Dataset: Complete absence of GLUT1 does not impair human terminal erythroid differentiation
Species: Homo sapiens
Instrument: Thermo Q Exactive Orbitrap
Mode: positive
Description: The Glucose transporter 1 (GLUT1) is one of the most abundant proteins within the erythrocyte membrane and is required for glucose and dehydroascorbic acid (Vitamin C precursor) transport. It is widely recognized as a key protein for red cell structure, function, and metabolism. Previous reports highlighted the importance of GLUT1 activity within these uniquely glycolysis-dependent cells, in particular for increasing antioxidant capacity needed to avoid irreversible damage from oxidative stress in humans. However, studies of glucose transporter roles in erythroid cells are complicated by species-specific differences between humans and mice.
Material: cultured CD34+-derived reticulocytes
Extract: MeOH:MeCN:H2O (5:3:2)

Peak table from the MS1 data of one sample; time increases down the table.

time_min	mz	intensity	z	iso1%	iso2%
0.63	372.7373	1.2e5	-	-	-
0.63	478.9573	1.1e5	-	-	-
0.63	292.7625	1.1e5	-	-	-
0.63	452.8573	1.0e5	-	-	-
0.63	492.8447	1.0e5	-	-	-
0.63	213.0842	1.0e5	-	-	-
0.63	396.8960	9.7e4	-	-	-
0.63	157.1334	9.2e4	-	-	-
0.63	536.5763	8.5e4	3	105	-
0.63	370.7404	8.5e4	-	-	-
0.63	428.7112	8.4e4	-	-	-
0.63	524.7925	7.4e4	-	-	-
0.63	133.0738	3.2e5	-	-	-
0.63	351.0682	2.9e5	-	-	-
0.63	244.0787	2.8e5	-	-	-
0.63	114.0664	2.5e5	-	-	-
0.63	200.9065	2.0e5	-	-	-
0.63	254.8361	1.5e5	-	-	-
0.63	127.0502	1.2e5	-	-	-
0.63	430.7090	7.1e4	-	-	-
0.63	472.6932	5.2e4	-	-	-
0.64	335.0941	3.2e5	-	-	-
0.64	332.5612	3.1e5	-	-	-
0.64	664.1150	2.3e5	-	-	-
0.64	154.0585	2.2e5	-	-	-
0.64	411.2958	1.6e5	-	-	-
0.64	258.8649	1.6e5	-	-	-
0.64	280.8467	1.5e5	-	-	-
0.64	686.0963	1.3e5	-	-	-
0.64	278.9820	1.3e5	-	-	-
0.64	534.9189	1.3e5	-	-	-
0.64	354.7790	1.3e5	-	-	-
0.64	124.9376	1.2e5	-	-	-
0.64	138.0527	9.9e4	-	-	-
0.64	414.7347	9.8e4	-	-	-
0.64	87.0447	9.2e4	-	-	-
0.64	518.9452	8.8e4	-	-	-
0.65	144.0654	3.0e5	-	-	-
0.65	127.0390	2.5e5	-	-	-
0.65	380.9693	2.2e5	-	-	-
0.65	392.0334	2.1e5	-	-	-
0.65	216.8805	2.1e5	-	-	-
0.65	240.8594	1.7e5	-	-	-
0.65	274.8387	1.7e5	-	-	-
0.65	80.0502	1.6e5	-	-	-
0.65	276.8360	1.4e5	-	-	-
0.65	69.0707	1.3e5	-	-	-
0.65	314.7916	1.1e5	-	-	-
0.65	434.9761	9.9e4	-	-	-
0.65	109.0287	9.1e4	-	-	-
0.65	178.0707	8.0e4	-	-	-
0.65	134.0270	2.5e5	-	-	-
0.65	136.0617	1.4e5	-	-	-
0.65	144.1017	1.0e5	-	-	-
0.65	100.0761	9.3e4	-	-	-
0.65	396.9431	7.8e4	-	-	-
0.66	137.0807	3.1e5	-	-	-
0.66	145.0494	2.9e5	-	-	-
0.66	119.0704	2.4e5	-	-	-
0.66	338.9850	1.8e5	-	-	-
0.66	231.0974	1.6e5	-	-	-
0.66	101.0601	1.4e5	-	-	-
0.66	137.0457	1.4e5	-	-	-
0.66	349.0545	1.4e5	-	-	-
0.66	290.8127	7.1e4	-	-	-
0.66	160.1330	3.0e5	-	-	-
0.66	72.0816	2.9e5	-	-	-
0.66	447.9689	2.8e5	-	-	-
0.66	320.0902	2.8e5	-	-	-
0.66	384.0021	2.7e5	-	-	-
0.66	189.0730	2.7e5	-	-	-
0.66	590.1528	2.5e5	-	-	-
0.66	431.9950	2.3e5	-	-	-
0.66	200.1026	2.1e5	-	-	-
0.66	162.0759	2.1e5	-	-	-
0.66	360.0826	1.8e5	-	-	-
0.66	191.0479	1.8e5	-	-	-
0.66	426.1533	1.7e5	-	-	-
0.66	224.1279	1.7e5	-	-	-
0.66	162.0216	1.6e5	-	-	-
0.66	628.1083	1.4e5	-	-	-
0.66	155.0813	1.3e5	-	-	-
0.66	174.1488	1.3e5	-	-	-
0.66	88.0221	1.1e5	-	-	-
0.66	634.1164	8.8e4	-	-	-
0.66	168.0654	8.4e4	-	-	-
0.66	433.9909	8.1e4	-	-	-
0.66	71.0500	7.7e4	-	-	-
0.66	81.0706	6.3e4	-	-	-
0.67	256.8499	3.3e5	-	-	-
0.67	261.0367	3.3e5	-	-	-
0.67	233.0586	3.2e5	-	-	-
0.67	344.0904	3.1e5	-	-	-
0.67	213.1229	3.1e5	-	-	-
0.67	85.0656	2.9e5	-	-	-
0.67	274.9534	2.9e5	-	-	-
0.67	306.0926	2.7e5	-	-	-
0.67	194.1174	2.6e5	-	-	-
0.67	470.1432	2.6e5	-	-	-
0.67	182.0810	2.6e5	-	-	-
0.67	380.1480	2.4e5	-	-	-
0.67	178.1223	2.4e5	-	-	-
0.67	403.9957	2.2e5	-	-	-
0.67	258.9797	2.2e5	-	-	-
0.67	485.3575	2.1e5	-	-	-
0.67	424.1009	2.0e5	-	-	-
0.67	396.1425	2.0e5	-	-	-
0.67	388.0221	1.9e5	-	-	-
0.67	388.1141	1.9e5	-	-	-
0.67	121.0398	1.8e5	-	-	-
0.67	139.0024	1.8e5	-	-	-
0.67	450.0306	1.8e5	-	-	-
0.67	268.9455	1.5e5	-	-	-
0.67	493.9948	1.4e5	-	-	-
0.67	487.9869	1.4e5	-	-	-
0.67	606.1263	1.4e5	-	-	-
0.67	582.1565	1.4e5	-	-	-
0.67	283.0185	1.4e5	-	-	-
0.67	509.9693	1.3e5	-	-	-
0.67	210.1120	1.3e5	-	-	-
0.67	313.0639	1.3e5	-	-	-
0.67	290.9271	1.3e5	-	-	-
0.67	136.0756	1.2e5	-	-	-
0.67	463.9429	1.2e5	-	-	-
0.67	332.9122	1.2e5	-	-	-
0.67	372.9302	1.2e5	-	-	-
0.67	492.1246	1.2e5	-	-	-
0.67	472.0133	1.1e5	-	-	-
0.67	276.0710	1.1e5	-	-	-
0.67	195.0028	1.1e5	-	-	-
0.67	460.1828	1.1e5	-	-	-
0.67	157.0132	1.0e5	-	-	-
0.67	381.0461	9.7e4	-	-	-
0.67	336.0658	9.6e4	-	-	-
0.67	466.0057	9.6e4	-	-	-
0.67	123.1169	9.4e4	-	-	-
0.67	247.1660	9.0e4	-	-	-
0.67	95.0861	8.3e4	-	-	-
0.67	526.8635	8.0e4	-	-	-
0.67	316.9380	7.8e4	-	-	-
0.67	350.0561	7.8e4	-	-	-
0.67	359.0642	7.0e4	-	-	-
0.67	397.9876	7.0e4	-	-	-
0.67	123.0441	6.0e4	-	-	-
0.67	210.9977	5.5e4	-	-	-
0.67	302.1957	1.6e5	-	-	-
0.67	212.0429	1.3e5	-	-	-
0.67	192.9869	1.2e5	-	-	-
0.67	163.0600	1.1e5	-	-	-
0.67	356.9565	1.1e5	-	-	-
0.67	225.0158	1.1e5	-	-	-
0.67	129.0523	1.1e5	-	-	-
0.67	425.9779	8.6e4	-	-	-
0.67	100.9889	7.8e4	-	-	-
0.67	173.0209	7.7e4	-	-	-
0.67	160.9199	7.3e4	-	-	-
0.67	218.8776	6.8e4	-	-	-
0.67	230.9427	6.2e4	-	-	-
0.68	174.8957	2.3e5	-	-	-
0.68	140.0105	1.6e5	-	-	-
0.68	113.0001	7.6e4	-	-	-
0.68	79.0219	5.1e4	-	-	-
0.68	98.0605	3.9e4	-	-	-
0.68	428.7117	3.4e4	-	-	-
0.68	285.0341	3.2e4	-	-	-
0.68	501.1811	3.2e4	-	-	-
0.69	478.9576	2.8e4	-	-	-
0.70	358.8206	7.2e4	-	-	-
0.70	294.8542	6.1e4	-	-	-
0.70	260.8699	4.6e4	-	-	-
0.70	244.8960	4.0e4	-	-	-
0.70	414.7347	3.8e4	-	-	-
0.70	90.0920	3.7e4	-	-	-
0.70	412.7376	3.3e4	-	-	-
0.70	479.1988	2.9e4	-	-	-
0.70	278.8803	1.9e5	-	-	-
0.70	300.8622	1.2e5	-	-	-
0.70	214.9690	8.2e4	-	-	-
0.70	737.2844	6.6e4	-	-	-
0.70	398.8390	6.1e4	-	-	-
0.70	336.8387	5.6e4	-	-	-
0.70	316.8360	5.3e4	-	-	-
0.70	147.1684	3.8e4	-	-	-
0.70	517.1565	3.6e4	-	-	-
0.70	368.1676	3.5e4	-	-	-
0.70	176.8938	3.4e4	-	-	-
0.70	331.1098	3.1e4	-	-	-
0.70	352.8126	2.9e4	-	-	-
0.70	360.8180	2.7e4	-	-	-
0.71	262.9064	2.5e5	-	-	-
0.71	379.2115	1.3e5	-	-	-
0.71	284.8882	1.1e5	-	-	-
0.71	135.0028	7.5e4	-	-	-
0.71	86.0607	6.6e4	-	-	-
0.71	516.1631	5.1e4	-	-	-
0.71	342.8469	4.8e4	-	-	-
0.71	382.8651	4.1e4	-	-	-
0.71	354.1686	3.9e4	-	-	-
0.71	129.1023	3.6e4	-	-	-
0.71	243.0261	3.6e4	-	-	-
